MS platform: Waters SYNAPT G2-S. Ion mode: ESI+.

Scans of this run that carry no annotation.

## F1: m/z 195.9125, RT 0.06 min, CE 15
mz & rel_int \\
159.033 & 100 \\
102.964 & 63 \\
149.986 & 63 \\
109.956 & 60 \\
152.185 & 34 \\
163.063 & 32 \\
193.139 & 32 \\
119.858 & 31 \\
118.922 & 29 \\
109.964 & 24 \\
135.900 & 24 \\
120.954 & 23 \\

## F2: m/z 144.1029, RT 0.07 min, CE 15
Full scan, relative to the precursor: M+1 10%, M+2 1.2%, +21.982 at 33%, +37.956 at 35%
mz & rel_int \\
144.100 & 100 \\
130.261 & 40 \\
116.052 & 16 \\

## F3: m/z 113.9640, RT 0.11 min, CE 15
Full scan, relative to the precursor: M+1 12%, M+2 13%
mz & rel_int \\
101.667 & 100 \\
108.962 & 73 \\
104.277 & 69 \\
106.602 & 62 \\
106.721 & 47 \\
102.568 & 44 \\
103.126 & 36 \\
104.301 & 27 \\
106.833 & 25 \\

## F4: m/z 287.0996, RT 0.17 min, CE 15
mz & rel_int \\
209.874 & 100 \\
227.886 & 86 \\
271.234 & 60 \\
220.034 & 59 \\
193.243 & 44 \\
201.887 & 44 \\
280.784 & 39 \\
210.164 & 37 \\
250.903 & 35 \\
211.902 & 34 \\
168.924 & 32 \\
244.801 & 31 \\
267.954 & 31 \\
211.237 & 29 \\
240.755 & 28 \\
278.719 & 28 \\
129.029 & 25 \\
180.918 & 25 \\
210.879 & 25 \\
267.802 & 25 \\
208.798 & 24 \\
132.868 & 23 \\

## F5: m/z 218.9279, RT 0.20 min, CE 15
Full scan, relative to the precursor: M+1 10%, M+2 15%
mz & rel_int \\
136.929 & 100 \\
132.904 & 73 \\
204.094 & 60 \\
150.912 & 47 \\
133.914 & 41 \\
136.922 & 35 \\
136.935 & 29 \\
100.932 & 27 \\
148.911 & 24 \\
111.960 & 23 \\
142.933 & 23 \\
176.084 & 21 \\

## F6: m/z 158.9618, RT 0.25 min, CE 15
mz & rel_int \\
154.964 & 100 \\
150.832 & 45 \\
102.077 & 38 \\
102.954 & 29 \\
140.017 & 27 \\

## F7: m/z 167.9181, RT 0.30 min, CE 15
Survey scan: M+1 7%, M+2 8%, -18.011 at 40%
mz & rel_int \\
120.954 & 100 \\
117.871 & 82 \\
114.153 & 60 \\
115.072 & 50 \\
151.053 & 44 \\
166.069 & 43 \\
154.091 & 40 \\
137.966 & 26 \\
161.964 & 26 \\
166.141 & 24 \\
149.908 & 24 \\

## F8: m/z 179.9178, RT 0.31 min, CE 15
mz & rel_int \\
117.320 & 100 \\
163.919 & 93 \\
100.932 & 74 \\
137.483 & 74 \\
120.070 & 58 \\

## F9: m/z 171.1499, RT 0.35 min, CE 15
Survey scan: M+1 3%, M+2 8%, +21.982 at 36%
mz & rel_int \\
101.939 & 100 \\
145.078 & 80 \\

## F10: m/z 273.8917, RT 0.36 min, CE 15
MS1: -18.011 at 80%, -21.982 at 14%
mz & rel_int \\
132.904 & 100 \\
151.914 & 52 \\
232.906 & 43 \\
155.861 & 39 \\
230.976 & 39 \\
121.993 & 37 \\
145.869 & 34 \\
149.925 & 34 \\
128.873 & 30 \\
147.908 & 30 \\
175.903 & 30 \\
191.915 & 25 \\
152.914 & 24 \\
168.170 & 24 \\
150.906 & 22 \\
218.931 & 22 \\

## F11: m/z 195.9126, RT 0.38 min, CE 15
mz & rel_int \\
193.126 & 100 \\
138.951 & 72 \\
118.921 & 70 \\
140.950 & 57 \\
175.014 & 49 \\
117.132 & 33 \\
165.974 & 28 \\
171.084 & 27 \\
104.061 & 25 \\
124.879 & 22 \\
165.069 & 22 \\
165.826 & 22 \\
137.903 & 22 \\

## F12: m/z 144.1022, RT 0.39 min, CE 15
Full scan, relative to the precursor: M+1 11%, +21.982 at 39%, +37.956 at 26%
mz & rel_int \\
120.628 & 100 \\
144.100 & 95 \\
126.287 & 91 \\
102.056 & 86 \\
117.512 & 76 \\
117.453 & 71 \\
102.954 & 67 \\
